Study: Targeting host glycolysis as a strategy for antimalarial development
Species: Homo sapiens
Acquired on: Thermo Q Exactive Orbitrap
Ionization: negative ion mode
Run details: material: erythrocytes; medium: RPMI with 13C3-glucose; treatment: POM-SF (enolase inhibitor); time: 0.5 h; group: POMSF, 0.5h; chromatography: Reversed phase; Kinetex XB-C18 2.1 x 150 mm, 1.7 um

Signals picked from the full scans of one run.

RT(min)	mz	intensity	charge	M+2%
1.23	374.245	1.9e6	1	-
1.23	434.266	1.1e6	1	-
1.23	420.250	8.1e5	1	-
1.23	164.070	3.4e5	-	-
1.23	612.343	2.6e5	-	-
1.23	353.049	2.5e5	-	-
1.23	299.098	2.3e5	-	-
1.23	207.105	1.9e5	-	-
1.23	464.276	1.6e5	-	-
1.23	146.982	1.3e5	-	-
1.23	290.879	1.2e5	-	-
1.23	330.898	1.1e5	-	-
1.23	347.040	1.0e5	-	-
1.23	170.901	1.0e5	-	-
1.23	314.885	1.0e5	-	-
1.23	306.853	8.8e4	-	-
1.23	211.127	7.8e4	-	-
1.23	316.722	7.7e4	-	-
1.23	358.866	7.0e4	-	-
1.23	184.831	6.8e4	-	-
1.23	210.060	6.5e4	-	-
1.23	207.050	6.2e4	-	-
1.23	189.040	6.2e4	-	-
1.23	373.024	6.1e4	-	-
1.23	318.720	6.1e4	-	-
1.23	222.120	5.7e4	-	-
1.23	282.809	5.6e4	-	-
1.23	161.993	4.2e4	-	-
1.24	113.023	4.3e5	-	-
1.24	178.972	1.9e5	-	-
1.24	130.943	1.7e5	-	-
1.24	386.859	1.4e5	-	-
1.24	154.927	1.1e5	-	-
1.24	280.978	8.9e4	-	-
1.24	470.859	7.2e4	-	-
1.24	484.836	7.0e4	-	-
1.24	248.863	6.0e4	-	-
1.24	566.838	5.9e4	-	-
1.24	357.050	4.9e4	-	-
1.24	200.972	4.5e4	-	-
1.24	172.001	4.5e4	-	-
1.24	550.865	4.3e4	-	-
1.24	356.908	4.2e4	-	-
1.25	296.952	2.2e5	-	-
1.25	394.929	2.2e5	-	-
1.25	145.097	1.9e5	-	-
1.25	143.977	9.2e4	-	-
1.25	476.932	7.8e4	-	-
1.25	468.862	7.2e4	-	-
1.25	560.894	5.6e4	-	-
1.25	574.909	5.5e4	-	-
1.25	354.911	5.2e4	-	-
1.25	422.930	3.6e4	-	-
1.26	412.901	1.3e5	-	-
1.26	592.881	3.8e4	-	-
1.26	180.930	3.4e4	-	-
1.28	141.016	1.9e7	1	1
1.28	223.019	8.0e5	1	-
1.28	305.023	2.9e5	-	-
1.28	403.000	2.0e5	-	-
1.28	396.926	1.2e5	-	-
1.28	420.972	6.1e4	-	-
1.28	486.961	5.4e4	-	-
1.28	485.002	4.6e4	-	-
1.28	568.837	4.0e4	-	-
1.29	156.990	1.2e7	1	-
1.29	320.997	6.7e5	-	-
1.29	131.081	5.6e5	-	-
1.29	352.945	4.0e5	-	-
1.29	492.906	1.3e5	-	-
1.29	508.880	1.1e5	-	-
1.29	338.968	1.0e5	-	-
1.29	60.018	7.7e4	-	-
1.29	494.903	6.5e4	-	-
1.29	590.883	6.4e4	-	-
1.29	436.906	5.5e4	-	-
1.29	419.977	5.4e4	-	-
1.29	473.306	5.1e4	-	-
1.29	368.893	4.8e4	-	-
1.29	606.857	4.3e4	-	-
1.29	478.930	4.0e4	-	-
1.29	127.995	3.8e4	-	-
1.29	450.896	3.3e4	-	-
1.29	394.234	3.1e4	-	-
1.30	194.946	1.3e5	-	-
1.30	91.029	5.2e4	-	-
1.30	120.055	4.4e4	-	-
1.30	246.074	3.9e4	-	-
1.30	159.991	3.7e4	-	-
1.30	270.916	3.0e4	-	-
1.31	134.924	3.5e4	-	-
1.32	74.960	3.2e4	-	-
1.33	176.980	3.0e5	-	-
1.33	106.039	2.1e5	-	-
1.33	178.977	1.2e5	-	-
1.33	152.935	7.7e4	-	-
1.33	136.943	4.3e4	-	-
1.33	258.984	4.1e4	-	-
1.33	211.928	3.8e4	-	-
1.33	90.934	3.5e4	-	-
1.33	103.030	3.4e4	-	-
1.34	154.932	5.1e4	-	-
1.34	162.964	4.7e4	-	-
1.34	192.958	2.3e4	-	-
1.35	275.047	5.5e4	-	-
1.35	237.103	4.3e4	-	-
1.35	148.050	3.9e4	-	-
1.35	356.961	2.9e4	-	-
1.35	150.066	2.8e4	-	-
1.37	259.073	7.6e4	-	-
1.37	60.018	6.7e4	-	-
1.37	119.024	2.3e4	-	-
1.38	238.993	8.8e5	1	-
1.38	158.988	8.7e5	-	-
1.38	336.971	8.1e5	1	-
1.38	418.974	4.5e5	1	-
1.38	254.968	4.2e5	1	-
1.38	500.977	1.4e5	-	-
1.38	314.905	8.5e4	-	-
1.38	365.031	8.0e4	-	-
1.38	322.000	7.4e4	-	-
1.38	485.003	6.3e4	-	-
1.38	298.931	5.4e4	-	-
1.38	259.049	4.7e4	-	-
1.38	452.920	4.5e4	-	-
1.38	271.081	4.4e4	-	-
1.38	262.059	4.0e4	-	-
1.38	276.949	2.9e4	-	-
1.38	324.953	2.9e4	-	-
1.39	434.948	4.3e5	1	21
1.39	516.950	2.2e5	-	-
1.39	381.005	1.8e5	1	18
1.39	160.988	1.7e5	-	-
1.39	450.922	1.5e5	-	-
1.39	532.925	1.5e5	-	-
1.39	392.937	1.5e5	-	-
1.39	294.960	1.4e5	-	-
1.39	376.963	1.3e5	-	-
1.39	478.982	1.3e5	-	-
1.39	278.986	1.2e5	-	-
1.39	463.009	9.2e4	-	-
1.39	213.085	9.1e4	-	-
1.39	598.954	8.8e4	-	-
1.39	614.928	8.8e4	-	-
1.39	474.940	8.3e4	-	-
1.39	181.008	8.2e4	-	-
1.39	230.046	7.4e4	-	-
1.39	156.983	6.9e4	-	-
1.39	494.956	6.7e4	-	-
1.39	310.934	6.5e4	-	-
1.39	490.914	6.5e4	-	-
1.39	229.059	6.5e4	-	-
1.39	236.065	5.9e4	-	-
1.39	548.899	5.8e4	-	-
1.39	458.966	5.7e4	-	-
1.39	360.989	5.6e4	-	-
1.39	630.902	5.4e4	-	-
1.39	146.972	5.2e4	-	-
1.39	378.921	4.8e4	-	-
1.39	362.948	4.5e4	-	-
1.39	263.012	4.5e4	-	-
1.39	534.923	4.4e4	-	-
1.39	330.879	4.2e4	-	-
1.39	486.961	4.1e4	-	-
1.39	518.948	4.1e4	-	-
1.39	353.948	4.1e4	-	-
1.39	518.909	4.0e4	-	-
1.39	480.980	4.0e4	-	-
1.39	464.967	3.6e4	-	-
1.39	396.908	3.5e4	-	-
1.39	264.971	3.4e4	-	-
1.39	412.882	3.2e4	-	-
1.39	132.084	3.1e4	-	-
1.39	243.075	2.6e4	-	-
1.39	448.993	2.4e4	-	-
1.40	78.984	1.7e6	-	-
1.40	396.979	1.3e5	1	29
1.40	176.962	1.2e5	-	-
1.40	196.982	1.1e5	-	-
1.40	408.911	5.6e4	-	-
1.40	246.020	5.2e4	-	-
1.40	128.994	4.4e4	-	-
1.40	162.946	4.3e4	-	-
1.40	142.995	4.0e4	-	-
1.40	280.944	3.6e4	-	-
1.40	560.985	3.2e4	-	-
1.40	252.039	3.0e4	-	-
1.40	157.068	2.7e4	-	-
1.40	176.043	2.1e4	-	-
1.41	154.061	9.0e5	1	-
1.41	212.090	6.0e5	1	-
1.41	228.064	4.8e5	1	9
1.41	283.028	4.1e5	1	14
1.41	299.002	3.7e5	1	21
1.41	99.005	3.0e5	-	-
1.41	114.979	2.6e5	-	-
1.41	214.048	1.4e5	-	-
1.41	158.969	1.4e5	-	-
1.41	269.013	8.7e4	-	-
1.41	284.986	8.3e4	-	-
1.41	278.043	8.1e4	-	-
1.41	278.929	6.9e4	-	-
1.41	262.069	5.1e4	-	-
1.41	218.022	4.7e4	-	-
1.41	212.957	4.5e4	-	-
1.41	454.238	4.4e4	-	-
1.41	366.990	4.1e4	-	-
1.41	376.906	3.9e4	-	-
1.41	84.989	3.8e4	-	-
1.41	262.955	3.8e4	-	-
1.41	100.963	3.6e4	-	-
1.41	382.964	3.3e4	-	-
1.41	161.010	2.9e4	-	-
1.41	142.065	2.9e4	-	-
1.41	271.001	2.9e4	-	-
1.41	338.995	2.7e4	-	-
1.41	333.950	2.7e4	-	-
1.41	332.952	2.7e4	-	-
1.41	144.953	2.4e4	-	-
1.42	130.086	6.5e6	1	-
1.42	180.065	6.9e5	-	-
1.42	130.943	1.8e5	-	-
1.42	161.099	1.5e5	-	-
1.42	85.039	1.1e5	-	-
1.42	135.030	1.0e5	-	-
1.42	204.019	5.9e4	-	-
1.42	313.161	5.7e4	-	-
1.42	310.151	4.4e4	-	-
1.42	100.932	4.0e4	-	-
1.42	266.020	3.3e4	-	-
1.42	260.963	3.1e4	-	-
1.42	192.017	3.1e4	-	-
1.42	370.076	2.8e4	-	-
1.42	178.050	2.5e4	-	-
1.42	134.924	2.3e4	-	-
1.42	354.102	2.1e4	-	-
1.43	115.919	6.3e5	-	-
1.43	116.919	7.7e4	-	-
1.43	276.937	3.9e4	-	-
1.43	157.034	3.5e4	-	-
1.43	346.055	2.9e4	-	-
1.43	113.925	2.9e4	-	-
1.43	441.014	2.0e4	-	-
1.45	201.025	5.8e6	1	14
1.45	187.009	1.0e6	-	-
1.45	258.083	4.1e4	-	-
1.45	134.969	2.9e4	-	-
1.46	189.006	1.5e5	-	-
1.46	172.993	1.2e5	1	-
1.46	343.037	1.2e5	1	29
1.46	188.009	1.1e5	-	-
1.46	178.959	9.1e4	1	-
1.46	144.998	8.8e4	1	-
1.46	132.922	4.4e4	-	-
1.46	241.018	3.9e4	-	-
1.46	219.175	3.9e4	-	-
1.46	287.011	2.4e4	-	-
1.46	303.112	1.5e4	-	-
1.46	227.002	1.4e4	-	-
1.46	281.091	1.4e4	-	-
1.47	94.979	1.0e6	-	-
1.47	159.014	5.6e5	1	13
1.47	160.934	1.0e5	-	-
1.47	117.003	7.4e4	-	-
1.47	160.014	6.2e4	-	-
1.47	136.966	1.4e4	-	-
1.47	290.055	1.2e4	-	-
1.48	301.026	7.3e4	1	36
1.48	238.981	5.9e4	-	-
1.48	204.026	5.0e4	-	-
1.48	329.021	3.6e4	-	-
1.48	201.017	2.8e4	-	-
1.48	224.965	1.3e4	-	-
1.48	164.943	1.1e4	-	-
1.50	85.028	2.8e5	1	-
1.50	174.001	3.6e4	-	-
1.50	180.960	2.7e4	-	-
1.50	222.976	2.4e4	-	-
1.50	376.987	2.1e4	-	-
1.50	334.977	1.6e4	-	-
1.50	106.979	1.4e4	-	-
1.50	201.012	1.3e4	-	-
1.50	171.014	1.2e4	-	-
1.51	78.984	2.7e6	1	4
1.51	63.961	1.0e6	-	-
1.51	220.997	1.6e5	1	13
1.51	96.975	9.7e4	-	-
1.51	79.956	8.2e4	-	-
1.51	65.957	4.9e4	-	-
1.51	206.981	3.9e4	-	-
1.51	240.969	3.0e4	-	-
1.51	125.961	2.6e4	-	-
1.51	79.984	2.5e4	-	-
1.51	210.900	2.4e4	-	-
1.51	196.934	2.2e4	-	-
1.51	95.983	2.0e4	-	-
1.51	96.983	1.9e4	-	-
1.51	255.945	1.3e4	-	-
1.51	198.944	1.2e4	-	-
1.52	178.910	2.2e5	-	-
1.52	96.958	1.3e5	-	-
1.52	236.992	1.2e5	1	13
1.52	117.995	8.4e4	1	-
1.52	80.964	4.9e4	-	-
1.52	217.853	3.4e4	-	-
1.52	93.971	3.2e4	-	-
1.52	109.990	3.1e4	-	-
1.52	163.886	2.8e4	-	-
1.52	179.910	2.7e4	-	-
1.52	95.979	2.6e4	-	-
1.52	95.951	2.5e4	-	-
1.52	335.975	2.2e4	-	-
1.52	174.933	2.2e4	-	-
1.52	119.975	2.1e4	-	-
1.52	136.006	1.8e4	-	-
1.52	94.976	1.8e4	-	-
1.52	114.948	1.7e4	-	-
1.52	135.970	1.7e4	-	-
1.52	320.971	1.4e4	-	-
1.52	254.948	1.3e4	-	-
1.52	156.943	1.3e4	-	-
1.52	134.951	1.3e4	-	-
1.52	254.809	1.3e4	-	-
1.52	176.916	1.2e4	-	-
1.52	194.981	1.1e4	-	-
1.52	378.984	1.1e4	-	-
1.53	216.853	1.6e5	-	-
1.53	159.938	5.4e4	-	-
1.53	150.888	2.0e4	-	-
1.53	258.940	1.8e4	-	-
1.53	214.859	1.6e4	-	-
1.53	134.895	1.4e4	-	-
1.53	176.970	1.1e4	-	-
1.55	377.985	1.8e4	-	-
1.55	161.934	1.2e4	-	-
1.56	180.065	5.3e5	1	-
1.56	306.049	2.3e4	-	-
1.56	196.060	2.1e4	-	-
1.56	322.078	1.8e4	-	-
1.56	118.931	1.3e4	-	-
1.56	196.894	1.1e4	-	-
1.57	130.086	7.0e6	1	-
1.57	116.927	2.1e6	-	-
1.57	75.007	6.6e5	-	-
1.57	272.099	2.5e5	1	14
1.57	158.938	2.3e5	-	-
1.57	212.090	1.3e5	-	-
1.57	228.064	1.2e5	-	-
1.57	135.030	5.4e4	-	-
1.57	258.083	4.1e4	-	-
1.57	230.088	4.0e4	-	-
1.57	307.047	3.6e4	-	-
1.57	170.079	2.9e4	-	-
1.57	288.076	2.9e4	-	-
1.57	214.048	2.3e4	-	-
1.57	144.065	2.0e4	-	-
1.57	146.081	1.8e4	-	-
1.57	184.009	1.8e4	-	-
1.57	217.020	1.6e4	-	-
1.57	238.912	1.4e4	-	-
1.57	125.071	1.1e4	-	-
1.57	163.039	1.1e4	-	-
1.58	60.016	2.3e6	-	-
1.58	83.023	1.2e6	-	-
1.58	85.003	7.3e5	-	-
1.58	61.987	5.9e5	-	-
1.58	373.209	2.1e4	-	-
1.58	125.927	1.3e4	-	-
1.58	198.918	1.1e4	-	-
1.58	141.091	1.1e4	-	-
1.58	127.075	1.1e4	-	-
1.61	168.077	1.4e4	-	-
1.61	188.004	1.2e4	-	-
1.61	215.004	1.2e4	-	-
1.62	60.016	1.7e6	-	-
1.62	156.998	3.4e4	-	-
1.62	74.992	1.4e4	-	-
1.62	378.984	1.1e4	-	-
1.63	359.014	2.6e4	-	-
1.65	60.016	1.6e6	-	-
1.66	75.007	6.9e5	-	-
1.67	60.016	1.6e6	-	-
1.68	212.978	1.1e4	-	-
1.70	68.013	1.5e6	-	-
1.70	75.007	7.2e5	-	-
1.70	96.968	6.9e5	-	-
1.70	61.987	5.0e5	-	-
1.70	72.991	4.3e5	-	-
1.70	254.958	1.5e4	-	-
1.71	136.050	7.8e4	-	-
1.71	269.248	1.2e4	-	-
1.72	178.050	2.1e4	-	-
1.72	184.985	1.6e4	-	-
1.74	60.016	1.4e6	1	-
1.82	68.013	1.5e6	-	-
1.82	83.023	1.4e6	-	-
1.82	85.003	8.4e5	-	-
1.82	98.023	6.8e5	-	-
1.82	96.968	5.7e5	-	-
1.83	60.018	2.7e4	-	-
